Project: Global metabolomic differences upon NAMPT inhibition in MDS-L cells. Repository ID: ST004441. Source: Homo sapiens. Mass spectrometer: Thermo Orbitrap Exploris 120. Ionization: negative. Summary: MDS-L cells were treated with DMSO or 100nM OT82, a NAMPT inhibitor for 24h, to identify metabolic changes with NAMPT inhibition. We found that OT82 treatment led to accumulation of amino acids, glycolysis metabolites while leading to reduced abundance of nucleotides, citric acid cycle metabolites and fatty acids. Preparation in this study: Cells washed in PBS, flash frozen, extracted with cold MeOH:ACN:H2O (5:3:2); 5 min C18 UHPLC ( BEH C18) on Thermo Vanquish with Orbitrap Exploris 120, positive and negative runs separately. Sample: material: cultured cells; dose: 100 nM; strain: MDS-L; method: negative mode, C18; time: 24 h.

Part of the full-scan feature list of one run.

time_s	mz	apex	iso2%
113	223.064	5.6e4	-
113	347.207	5.6e4	-
113	139.076	4.6e4	-
113	267.087	4.3e4	-
113	257.176	3.8e5	-
113	343.213	2.4e5	-
113	317.197	2.2e5	-
113	287.056	1.5e5	-
113	357.192	1.1e5	-
113	401.302	9.7e4	-
113	267.124	9.0e4	-
113	104.954	8.5e4	-
113	363.202	8.1e4	-
113	269.176	7.9e4	-
113	222.070	7.0e4	-
113	421.164	5.0e4	-
113	247.155	4.8e4	-
113	365.101	4.2e4	-
113	224.122	3.9e4	-
114	102.957	2.4e5	-
114	313.129	2.1e5	-
114	256.192	1.4e5	-
114	283.119	1.3e5	-
114	317.067	1.1e5	-
114	341.160	1.0e5	-
114	283.137	8.1e4	-
114	131.035	7.5e4	-
114	122.025	7.5e4	-
114	392.977	6.8e4	-
114	129.976	6.0e4	-
114	141.092	5.4e4	-
114	473.203	4.3e4	-
114	329.233	3.3e5	-
114	135.045	2.0e5	-
114	387.166	1.6e5	-
114	253.108	1.2e5	-
114	401.218	1.2e5	-
114	151.040	7.7e4	-
114	433.244	6.6e4	-
114	249.023	6.0e4	-
114	540.331	5.5e4	-
114	465.190	5.5e4	-
114	393.132	4.9e4	-
114	233.046	4.0e4	-
114	156.991	1.4e5	-
114	145.051	9.1e4	-
114	534.985	6.9e4	-
114	355.195	6.5e4	-
114	349.142	6.4e4	-
114	363.122	6.3e4	-
114	209.118	5.4e4	-
114	338.060	5.4e4	-
114	249.150	3.6e5	-
114	359.065	3.4e5	-
114	295.119	1.5e5	-
114	431.192	1.3e5	-
114	435.202	1.0e5	-
114	73.030	9.3e4	-
114	355.140	7.1e4	-
114	397.187	6.2e4	-
114	308.099	5.5e4	-
114	143.035	5.4e4	-
114	276.992	5.4e4	-
114	262.976	4.9e4	-
114	418.216	3.6e4	-
115	373.187	1.9e5	-
115	554.346	1.3e5	-
115	417.177	1.2e5	-
115	287.186	9.9e4	-
115	369.155	8.7e4	-
115	345.192	8.2e4	-
115	307.158	7.3e4	-
115	263.165	6.4e4	-
115	489.234	4.9e4	-
115	227.202	4.8e4	-
115	377.137	4.4e4	-
115	379.197	4.2e4	-
115	182.989	3.4e5	-
115	301.129	2.4e5	-
115	309.153	1.8e5	-
115	365.140	1.6e5	-
115	225.062	1.4e5	-
115	277.144	1.2e5	-
115	221.155	1.1e5	-
115	355.112	9.9e4	-
115	537.238	8.2e4	-
115	407.148	8.2e4	-
115	375.239	7.6e4	-
115	134.035	6.9e4	-
115	128.005	6.9e4	-
115	385.150	6.8e4	-
115	281.103	6.8e4	-
115	277.184	6.2e4	-
115	341.124	5.7e4	-
115	349.073	5.5e4	-
115	183.066	5.0e4	-
115	223.098	4.3e4	-
115	315.145	2.9e5	-
115	359.171	2.5e5	-
115	237.062	1.6e5	-
115	299.186	1.5e5	-
115	371.207	1.4e5	-
115	253.093	1.3e5	-
115	236.105	1.1e5	-
115	313.114	1.1e5	-
115	361.187	1.0e5	-
115	305.033	9.4e4	-
115	333.135	7.7e4	-
115	177.041	6.9e4	-
115	407.184	6.3e4	-
115	528.309	6.1e4	-
115	162.104	4.6e4	-
115	385.205	4.3e4	-
115	197.082	4.0e4	-
115	327.145	1.6e5	-
115	135.045	9.9e4	-
115	167.836	5.8e4	-
115	371.084	5.1e4	-
115	291.007	4.7e4	-
116	271.191	2.1e5	-
116	94.925	1.4e5	-
116	223.028	1.1e5	-
116	144.045	9.6e4	-
116	369.192	7.2e4	-
116	223.046	7.0e4	-
116	97.041	5.0e4	-
116	84.991	4.6e4	-
116	373.150	1.6e5	-
116	136.863	1.4e5	-
116	321.174	7.6e4	-
116	351.121	5.5e4	-
116	337.018	4.9e4	-
116	137.036	4.3e4	-
116	251.129	3.9e4	-
116	223.118	3.4e5	-
116	160.936	2.9e5	-
116	146.966	1.9e5	-
116	347.171	1.1e5	-
116	163.840	9.4e4	-
116	385.187	9.1e4	-
116	447.143	6.8e4	-
116	373.223	6.7e4	-
117	379.156	4.3e5	-
117	369.127	3.0e5	-
117	138.020	2.4e5	-
117	323.169	2.0e5	-
117	335.021	1.2e5	-
117	295.086	1.1e5	-
117	165.837	7.8e4	-
117	163.040	6.3e4	-
117	443.228	5.0e4	-
117	451.086	4.9e4	-
117	161.936	3.8e4	-
117	297.120	3.1e5	-
117	169.087	1.3e5	-
117	371.124	1.1e5	-
117	396.146	9.2e4	-
117	359.207	8.5e4	-
117	183.012	7.5e4	-
117	323.150	5.7e4	-
117	239.129	5.3e4	-
117	130.931	5.1e4	-
117	475.255	4.5e4	-
117	817.579	4.5e4	-
117	167.108	3.8e4	-
117	168.030	3.1e5	-
117	227.165	2.5e5	-
117	87.045	9.9e4	-
117	171.066	5.0e4	-
117	283.104	3.0e5	-
117	229.181	2.4e5	-
117	92.928	2.2e5	-
117	167.837	1.4e5	-
117	155.108	1.4e5	-
117	277.181	8.1e4	-
117	191.108	7.3e4	-
117	238.098	7.2e4	-
118	225.111	4.1e5	-
118	211.095	3.1e5	-
118	305.215	2.3e5	-
118	136.863	1.7e5	-
118	119.947	1.5e5	-
118	273.075	1.3e5	-
118	273.171	7.6e4	-
118	121.944	7.5e4	-
118	459.224	7.4e4	-
118	371.084	6.8e4	-
118	289.129	4.9e4	-
118	137.036	4.2e4	-
118	339.145	2.7e5	-
118	337.184	1.2e5	-
118	473.403	1.0e5	-
118	399.202	1.0e5	-
118	275.072	6.0e4	-
118	451.130	5.2e4	-
118	393.172	3.5e5	-
118	407.187	2.8e5	-
118	383.143	2.6e5	-
118	478.294	1.7e5	-
118	167.837	1.5e5	-
118	480.310	1.2e5	-
118	415.234	1.1e5	-
118	399.166	9.4e4	-
118	385.140	9.0e4	-
118	128.035	6.9e4	-
118	301.202	6.4e4	-
118	461.159	5.7e4	-
118	475.175	5.7e4	-
118	287.223	5.5e4	-
118	253.075	5.5e4	-
118	419.229	4.3e4	-
118	142.020	2.3e5	-
118	427.197	6.9e4	-
118	291.160	6.8e4	-
118	487.219	4.8e4	-
119	441.253	3.4e5	-
119	485.279	1.9e5	-
119	285.207	1.7e5	-
119	413.182	8.8e4	-
119	281.139	8.4e4	-
119	311.150	8.4e4	-
119	171.832	5.8e4	-
119	417.249	4.5e4	-
119	255.124	3.9e4	-
119	223.020	1.0e5	-
119	473.239	8.0e4	-
119	150.002	2.2e5	-
119	415.197	1.3e5	-
119	368.219	8.0e4	-
119	463.291	7.7e4	-
119	529.305	7.3e4	-
119	573.329	6.2e4	-
119	122.024	5.9e4	-
119	452.365	5.8e4	-
119	143.021	4.7e4	-
120	355.176	9.6e4	-
120	387.239	7.8e4	-
120	314.234	7.3e4	-
120	100.934	4.9e4	-
120	489.270	3.8e4	-
120	397.158	1.5e5	-
120	421.202	1.4e5	-
120	653.301	1.2e5	-
120	452.278	9.9e4	-
120	580.362	9.6e4	-
120	599.320	9.4e4	-
120	208.105	7.9e4	-
120	128.960	7.7e4	-
120	413.218	7.1e4	-
120	209.103	5.8e4	-
120	443.227	5.4e4	-
120	411.242	2.2e5	-
120	182.955	6.8e4	-
120	158.871	6.5e4	-
120	201.906	5.8e4	-
120	441.213	4.4e4	-
120	243.087	4.0e4	-
120	455.268	1.7e5	-
120	412.299	7.5e4	-
120	197.082	4.7e4	-
120	459.260	4.7e4	-
121	125.899	2.7e5	-
121	669.296	1.3e5	-
121	169.834	1.2e5	-
121	497.129	1.1e5	-
121	403.234	6.6e4	-
121	231.124	6.3e4	-
121	199.098	5.8e4	-
121	135.045	4.8e4	-
121	463.265	1.7e5	-
121	152.035	1.5e5	-
121	197.118	5.4e4	-
121	187.061	5.3e4	-
121	435.224	5.2e4	-
121	122.025	5.1e4	-
121	185.155	4.8e4	-
121	461.249	3.5e4	-
121	451.362	3.3e5	-
121	165.056	2.8e5	-
121	175.076	1.0e5	-
121	435.252	6.8e4	-
121	528.310	8.4e4	-
121	345.228	6.6e4	-
121	312.731	6.1e4	-
121	427.234	5.9e4	-
121	271.155	5.5e4	-
121	385.223	5.5e4	-
121	253.217	5.2e4	-
121	732.482	5.2e4	-
121	193.062	4.6e4	-
122	212.835	4.0e5	-
122	225.796	3.6e5	-
122	321.211	2.4e5	-
122	127.897	1.6e5	-
122	216.830	1.2e5	-
122	457.245	1.2e5	-
122	227.794	1.1e5	-
122	305.082	1.0e5	-
122	389.237	8.9e4	-
122	371.226	7.9e4	-
122	871.691	7.7e4	-
122	423.331	7.1e4	-
122	191.071	6.5e4	-
122	136.863	2.1e5	-
122	180.957	1.3e5	-
122	779.564	1.3e5	-
122	125.900	4.1e5	-
122	163.076	3.3e5	-
122	214.833	3.0e5	-
122	329.233	1.9e5	-
122	513.310	1.4e5	-
122	557.336	1.1e5	-
122	761.581	9.6e4	-
122	408.269	8.8e4	-
122	171.066	3.8e4	-
122	489.278	3.6e5	-
122	422.328	2.1e5	-
122	482.255	1.6e5	-
122	319.231	9.7e4	-
122	776.544	8.6e4	-
122	253.144	5.0e4	-
122	271.888	4.9e4	-
122	117.056	4.1e4	-
123	395.247	4.3e5	-
123	208.061	3.3e5	-
123	229.181	2.0e5	-
123	239.126	1.2e5	-
123	225.111	9.4e4	-
123	169.123	9.2e4	-
123	763.532	8.5e4	-
123	782.497	6.7e4	-
123	808.512	6.4e4	-
123	118.970	6.3e4	-
123	866.591	5.8e4	-
123	229.108	5.1e4	-
123	203.869	4.9e4	-
123	361.187	4.8e4	-
123	819.595	4.1e5	-
123	804.576	3.4e5	-
123	439.274	3.3e5	-
123	305.176	2.8e5	-
123	790.561	2.4e5	-
123	812.545	2.4e5	-
123	149.945	2.3e5	-
123	764.545	1.2e5	-
123	177.056	1.1e5	-
123	842.591	9.5e4	-
123	238.877	9.5e4	-
123	833.518	8.4e4	-
123	325.166	7.2e4	-
123	239.129	6.8e4	-
123	329.197	6.5e4	-
123	463.328	5.4e4	-
123	780.567	5.3e4	-
123	444.197	5.0e4	-
123	826.596	4.2e4	-
123	760.513	3.4e5	-
123	347.094	1.1e5	-
123	426.315	1.1e5	-
123	482.756	9.9e4	-
123	255.088	4.6e4	-
124	293.175	2.9e5	-
124	483.300	2.3e5	-
124	478.294	1.8e5	-
124	103.957	1.6e5	-
124	527.326	1.6e5	-
124	245.845	1.6e5	-
124	811.532	1.2e5	-
124	269.889	6.3e4	-
124	758.417	6.3e4	-
124	429.333	5.8e4	-
124	95.025	5.3e4	-
124	325.202	5.0e4	-
124	215.051	2.2e5	-
124	820.598	1.3e5	-
124	297.047	1.2e5	-
124	571.352	6.7e4	-
124	503.108	5.5e4	-
124	762.585	4.8e4	-
124	469.245	4.3e4	-
124	236.096	4.0e4	-
124	147.947	4.0e5	-
124	793.579	3.4e5	-
124	778.561	2.6e5	-
124	834.529	2.4e5	-
124	789.548	2.1e5	-
124	839.564	1.6e5	-
124	247.843	1.5e5	-
124	116.934	1.2e5	-
124	487.419	1.2e5	-
124	271.192	6.3e4	-
124	131.035	5.7e4	-
124	121.944	5.2e4	-
124	431.177	4.3e4	-
124	313.129	3.8e4	-
124	166.051	1.6e5	-
124	817.579	1.4e5	-
124	236.879	1.2e5	-
124	211.127	1.0e5	-
124	156.912	1.0e5	-
